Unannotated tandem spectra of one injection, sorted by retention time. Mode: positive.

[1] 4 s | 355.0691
| MZ | Abund |
| ---: | ---: |
| 67.000 | 43 |
| 73.009 | 47 |
| 73.047 | 70 |
| 91.057 | 999 |
| 98.900 | 42 |
| 109.067 | 44 |
| 128.037 | 45 |
| 256.092 | 43 |
| 268.978 | 315 |
| 285.009 | 825 |
| 286.987 | 267 |
| 303.019 | 555 |
| 305.001 | 52 |
| 323.194 | 44 |
| 324.397 | 49 |
| 339.037 | 63 |
| 355.068 | 909 |

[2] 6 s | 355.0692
| MZ | Abund |
| ---: | ---: |
| 54.049 | 34 |
| 64.886 | 41 |
| 73.047 | 86 |
| 79.869 | 42 |
| 91.057 | 999 |
| 93.036 | 39 |
| 108.123 | 40 |
| 114.073 | 89 |
| 119.145 | 36 |
| 150.917 | 40 |
| 180.926 | 38 |
| 183.177 | 46 |
| 268.977 | 356 |
| 285.008 | 781 |
| 286.987 | 255 |
| 303.018 | 510 |
| 355.067 | 776 |

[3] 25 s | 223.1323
| MZ | Abund |
| ---: | ---: |
| 86.048 | 119 |
| 104.890 | 117 |
| 119.885 | 125 |
| 124.898 | 117 |
| 133.003 | 181 |
| 135.079 | 203 |
| 137.060 | 115 |
| 163.075 | 260 |
| 177.054 | 127 |
| 177.091 | 367 |
| 177.128 | 144 |
| 181.085 | 120 |
| 184.095 | 121 |
| 191.856 | 108 |
| 195.065 | 126 |
| 205.086 | 241 |
| 205.122 | 216 |
| 205.160 | 135 |
| 223.129 | 999 |

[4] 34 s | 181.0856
| MZ | Abund |
| ---: | ---: |
| 60.941 | 47 |
| 78.047 | 50 |
| 89.019 | 58 |
| 94.049 | 49 |
| 102.057 | 49 |
| 103.097 | 50 |
| 107.994 | 52 |
| 135.079 | 83 |
| 181.084 | 999 |

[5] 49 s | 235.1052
| MZ | Abund |
| ---: | ---: |
| 107.085 | 14 |
| 111.053 | 204 |
| 119.085 | 14 |
| 131.974 | 28 |
| 133.101 | 15 |
| 151.038 | 484 |
| 161.095 | 18 |
| 171.117 | 14 |
| 175.075 | 28 |
| 175.111 | 31 |
| 175.147 | 20 |
| 179.105 | 17 |
| 189.089 | 34 |
| 189.126 | 32 |
| 189.163 | 15 |
| 193.085 | 19 |
| 193.120 | 16 |
| 207.101 | 15 |
| 217.084 | 37 |
| 217.121 | 39 |
| 217.158 | 35 |
| 235.105 | 999 |

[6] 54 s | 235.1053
| MZ | Abund |
| ---: | ---: |
| 111.053 | 155 |
| 113.964 | 13 |
| 131.974 | 17 |
| 147.116 | 14 |
| 151.038 | 462 |
| 161.096 | 18 |
| 163.028 | 14 |
| 165.092 | 14 |
| 175.076 | 23 |
| 175.112 | 22 |
| 175.148 | 15 |
| 177.091 | 14 |
| 179.107 | 23 |
| 181.038 | 16 |
| 189.127 | 16 |
| 207.053 | 81 |
| 207.102 | 17 |
| 217.086 | 26 |
| 217.122 | 40 |
| 217.158 | 35 |
| 225.064 | 14 |
| 235.106 | 999 |

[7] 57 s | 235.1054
| MZ | Abund |
| ---: | ---: |
| 111.053 | 184 |
| 119.084 | 15 |
| 131.973 | 22 |
| 133.100 | 16 |
| 151.038 | 483 |
| 151.073 | 17 |
| 163.026 | 16 |
| 165.089 | 15 |
| 175.074 | 15 |
| 175.110 | 19 |
| 175.147 | 17 |
| 179.106 | 16 |
| 189.090 | 16 |
| 189.126 | 23 |
| 193.121 | 14 |
| 207.053 | 125 |
| 207.100 | 16 |
| 217.084 | 32 |
| 217.121 | 40 |
| 217.158 | 36 |
| 225.062 | 19 |
| 235.104 | 999 |

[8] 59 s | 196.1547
| MZ | Abund |
| ---: | ---: |
| 58.043 | 126 |
| 106.900 | 124 |
| 106.937 | 152 |
| 114.091 | 273 |
| 116.966 | 162 |
| 126.002 | 146 |
| 129.960 | 131 |
| 130.981 | 645 |
| 135.081 | 156 |
| 138.128 | 216 |
| 144.998 | 156 |
| 171.012 | 877 |
| 172.991 | 999 |
| 178.049 | 163 |
| 178.122 | 265 |
| 185.806 | 138 |
| 190.984 | 228 |

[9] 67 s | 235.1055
| MZ | Abund |
| ---: | ---: |
| 111.053 | 158 |
| 113.963 | 12 |
| 119.084 | 10 |
| 131.973 | 18 |
| 133.100 | 12 |
| 147.116 | 12 |
| 151.038 | 471 |
| 151.074 | 12 |
| 159.116 | 11 |
| 161.094 | 11 |
| 175.074 | 18 |
| 175.111 | 20 |
| 175.147 | 22 |
| 177.089 | 15 |
| 189.090 | 13 |
| 189.127 | 19 |
| 193.085 | 12 |
| 193.121 | 14 |
| 217.085 | 14 |
| 217.120 | 26 |
| 217.157 | 22 |
| 235.105 | 999 |

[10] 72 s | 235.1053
| MZ | Abund |
| ---: | ---: |
| 107.085 | 12 |
| 111.053 | 170 |
| 131.974 | 18 |
| 133.100 | 12 |
| 151.038 | 472 |
| 151.075 | 13 |
| 161.095 | 19 |
| 161.132 | 15 |
| 175.074 | 22 |
| 175.111 | 24 |
| 175.148 | 18 |
| 177.091 | 11 |
| 179.106 | 11 |
| 189.089 | 13 |
| 189.126 | 22 |
| 189.162 | 11 |
| 193.085 | 14 |
| 207.101 | 18 |
| 217.085 | 21 |
| 217.122 | 38 |
| 217.158 | 33 |
| 235.105 | 999 |

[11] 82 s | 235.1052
| MZ | Abund |
| ---: | ---: |
| 111.053 | 169 |
| 119.084 | 11 |
| 123.079 | 11 |
| 125.096 | 11 |
| 131.085 | 11 |
| 151.038 | 477 |
| 161.095 | 18 |
| 161.132 | 11 |
| 175.074 | 17 |
| 175.110 | 23 |
| 175.146 | 19 |
| 177.090 | 13 |
| 189.089 | 17 |
| 189.126 | 15 |
| 191.140 | 11 |
| 193.120 | 13 |
| 207.098 | 14 |
| 217.085 | 23 |
| 217.122 | 36 |
| 217.156 | 32 |
| 217.195 | 12 |
| 235.104 | 999 |

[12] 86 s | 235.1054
| MZ | Abund |
| ---: | ---: |
| 111.053 | 170 |
| 147.116 | 12 |
| 151.038 | 497 |
| 159.116 | 14 |
| 161.095 | 16 |
| 161.132 | 10 |
| 165.090 | 11 |
| 175.074 | 14 |
| 175.111 | 22 |
| 175.147 | 16 |
| 179.105 | 14 |
| 189.090 | 21 |
| 189.126 | 19 |
| 189.164 | 11 |
| 193.085 | 12 |
| 193.122 | 15 |
| 203.070 | 11 |
| 207.100 | 12 |
| 217.085 | 15 |
| 217.121 | 23 |
| 217.158 | 40 |
| 235.105 | 999 |

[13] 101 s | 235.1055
| MZ | Abund |
| ---: | ---: |
| 111.053 | 194 |
| 131.974 | 12 |
| 133.101 | 9 |
| 147.116 | 8 |
| 151.038 | 502 |
| 151.075 | 13 |
| 159.117 | 9 |
| 175.112 | 23 |
| 175.148 | 18 |
| 177.091 | 14 |
| 179.107 | 14 |
| 189.091 | 18 |
| 189.128 | 19 |
| 193.087 | 15 |
| 193.122 | 19 |
| 207.034 | 10 |
| 207.102 | 15 |
| 217.013 | 13 |
| 217.088 | 22 |
| 217.123 | 27 |
| 217.158 | 34 |
| 235.106 | 999 |

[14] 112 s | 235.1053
| MZ | Abund |
| ---: | ---: |
| 109.065 | 12 |
| 111.053 | 159 |
| 119.085 | 15 |
| 121.100 | 13 |
| 131.974 | 14 |
| 147.117 | 17 |
| 151.038 | 476 |
| 159.117 | 15 |
| 175.075 | 22 |
| 175.111 | 18 |
| 177.091 | 14 |
| 179.106 | 13 |
| 189.091 | 15 |
| 189.127 | 13 |
| 189.164 | 12 |
| 193.085 | 23 |
| 193.122 | 17 |
| 207.101 | 12 |
| 217.085 | 17 |
| 217.122 | 28 |
| 217.158 | 27 |
| 235.106 | 999 |

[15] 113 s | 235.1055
| MZ | Abund |
| ---: | ---: |
| 107.085 | 12 |
| 111.053 | 157 |
| 119.085 | 11 |
| 133.101 | 13 |
| 147.116 | 9 |
| 151.038 | 469 |
| 175.075 | 12 |
| 175.112 | 19 |
| 175.148 | 15 |
| 177.092 | 12 |
| 177.128 | 13 |
| 189.091 | 16 |
| 189.127 | 20 |
| 189.164 | 16 |
| 193.123 | 17 |
| 203.070 | 13 |
| 207.102 | 10 |
| 207.137 | 11 |
| 217.087 | 24 |
| 217.123 | 25 |
| 217.159 | 24 |
| 235.107 | 999 |

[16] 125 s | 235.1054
| MZ | Abund |
| ---: | ---: |
| 109.064 | 14 |
| 111.053 | 138 |
| 133.100 | 8 |
| 151.038 | 504 |
| 159.080 | 9 |
| 175.075 | 16 |
| 175.111 | 18 |
| 175.147 | 17 |
| 177.091 | 9 |
| 177.126 | 12 |
| 179.105 | 16 |
| 189.090 | 15 |
| 191.141 | 11 |
| 193.085 | 14 |
| 193.121 | 14 |
| 203.068 | 13 |
| 203.102 | 8 |
| 207.098 | 12 |
| 217.085 | 16 |
| 217.121 | 26 |
| 217.158 | 26 |
| 235.105 | 999 |

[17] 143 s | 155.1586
| MZ | Abund |
| ---: | ---: |
| 91.054 | 157 |
| 92.060 | 241 |
| 93.066 | 15 |
| 95.048 | 8 |
| 109.064 | 22 |
| 109.101 | 7 |
| 113.963 | 30 |
| 121.097 | 698 |
| 127.075 | 9 |
| 131.974 | 42 |
| 137.059 | 19 |
| 155.159 | 999 |

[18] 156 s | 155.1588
| MZ | Abund |
| ---: | ---: |
| 91.054 | 160 |
| 92.060 | 253 |
| 93.066 | 9 |
| 109.064 | 14 |
| 113.963 | 21 |
| 121.098 | 716 |
| 131.974 | 30 |
| 137.059 | 10 |
| 155.159 | 999 |

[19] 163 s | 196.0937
| MZ | Abund |
| ---: | ---: |
| 66.939 | 20 |
| 73.896 | 21 |
| 74.976 | 19 |
| 76.072 | 23 |
| 114.090 | 82 |
| 134.956 | 21 |
| 139.069 | 48 |
| 149.022 | 71 |
| 150.099 | 21 |
| 172.988 | 62 |
| 196.091 | 999 |

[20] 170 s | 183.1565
| MZ | Abund |
| ---: | ---: |
| 99.043 | 14 |
| 123.080 | 25 |
| 131.085 | 11 |
| 137.095 | 15 |
| 149.095 | 12 |
| 155.106 | 11 |
| 161.064 | 15 |
| 165.090 | 28 |
| 165.146 | 999 |
| 183.157 | 74 |

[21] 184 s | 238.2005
| MZ | Abund |
| ---: | ---: |
| 57.041 | 120 |
| 66.049 | 161 |
| 95.990 | 133 |
| 122.830 | 151 |
| 168.141 | 157 |
| 170.025 | 138 |
| 196.132 | 999 |
| 220.131 | 158 |

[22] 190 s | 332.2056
| MZ | Abund |
| ---: | ---: |
| 57.959 | 39 |
| 60.058 | 32 |
| 71.930 | 44 |
| 94.067 | 45 |
| 106.956 | 39 |
| 127.075 | 89 |
| 128.963 | 38 |
| 139.110 | 58 |
| 143.137 | 41 |
| 151.910 | 37 |
| 165.090 | 43 |
| 167.106 | 47 |
| 169.085 | 88 |
| 177.067 | 608 |
| 185.117 | 84 |
| 251.127 | 83 |
| 269.135 | 67 |
| 272.167 | 38 |
| 286.057 | 45 |
| 287.079 | 999 |
| 289.207 | 47 |
| 332.209 | 231 |

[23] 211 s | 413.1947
| MZ | Abund |
| ---: | ---: |
| 226.074 | 76 |
| 244.085 | 999 |
| 262.095 | 516 |
| 267.101 | 46 |
| 281.133 | 12 |
| 285.111 | 12 |
| 286.132 | 18 |
| 395.183 | 13 |
| 413.194 | 408 |

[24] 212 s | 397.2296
| MZ | Abund |
| ---: | ---: |
| 56.983 | 389 |
| 65.091 | 428 |
| 66.051 | 425 |
| 66.948 | 428 |
| 85.873 | 439 |
| 147.161 | 535 |
| 218.247 | 455 |
| 283.258 | 540 |
| 309.127 | 758 |
| 339.140 | 901 |
| 365.122 | 502 |
| 379.096 | 562 |
| 379.173 | 999 |

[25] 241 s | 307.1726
| MZ | Abund |
| ---: | ---: |
| 85.084 | 15 |
| 105.033 | 13 |
| 153.110 | 16 |
| 185.136 | 999 |
| 186.139 | 64 |
| 275.147 | 13 |
| 307.173 | 813 |

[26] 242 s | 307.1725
| MZ | Abund |
| ---: | ---: |
| 85.084 | 14 |
| 105.033 | 13 |
| 153.110 | 14 |
| 185.136 | 999 |
| 186.139 | 78 |
| 275.147 | 13 |
| 307.173 | 734 |

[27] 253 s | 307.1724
| MZ | Abund |
| ---: | ---: |
| 85.083 | 12 |
| 105.033 | 12 |
| 153.110 | 15 |
| 185.136 | 999 |
| 186.139 | 70 |
| 275.146 | 15 |
| 307.172 | 823 |

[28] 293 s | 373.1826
| MZ | Abund |
| ---: | ---: |
| 77.922 | 36 |
| 94.116 | 40 |
| 97.999 | 46 |
| 108.027 | 38 |
| 119.139 | 37 |
| 133.015 | 43 |
| 189.903 | 38 |
| 235.129 | 43 |
| 260.211 | 37 |
| 298.314 | 39 |
| 313.072 | 37 |
| 331.190 | 39 |
| 355.976 | 43 |
| 373.182 | 999 |

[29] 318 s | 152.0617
| MZ | Abund |
| ---: | ---: |
| 103.054 | 10 |
| 127.055 | 9 |
| 128.057 | 7 |
| 145.065 | 17 |
| 146.068 | 17 |
| 152.062 | 999 |

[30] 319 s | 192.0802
| MZ | Abund |
| ---: | ---: |
| 145.065 | 8 |
| 151.054 | 9 |
| 155.049 | 8 |
| 169.064 | 384 |
| 192.080 | 999 |

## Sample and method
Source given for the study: environmental samples
Acquired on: LTQ Orbitrap Elite
This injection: setting: coastal air; material: aerosol; latitude and longitude as deposited: 32.87 N, 117.25 W; method: LC-MS/MS positive mode, LTQ Orbitrap Elite
Title: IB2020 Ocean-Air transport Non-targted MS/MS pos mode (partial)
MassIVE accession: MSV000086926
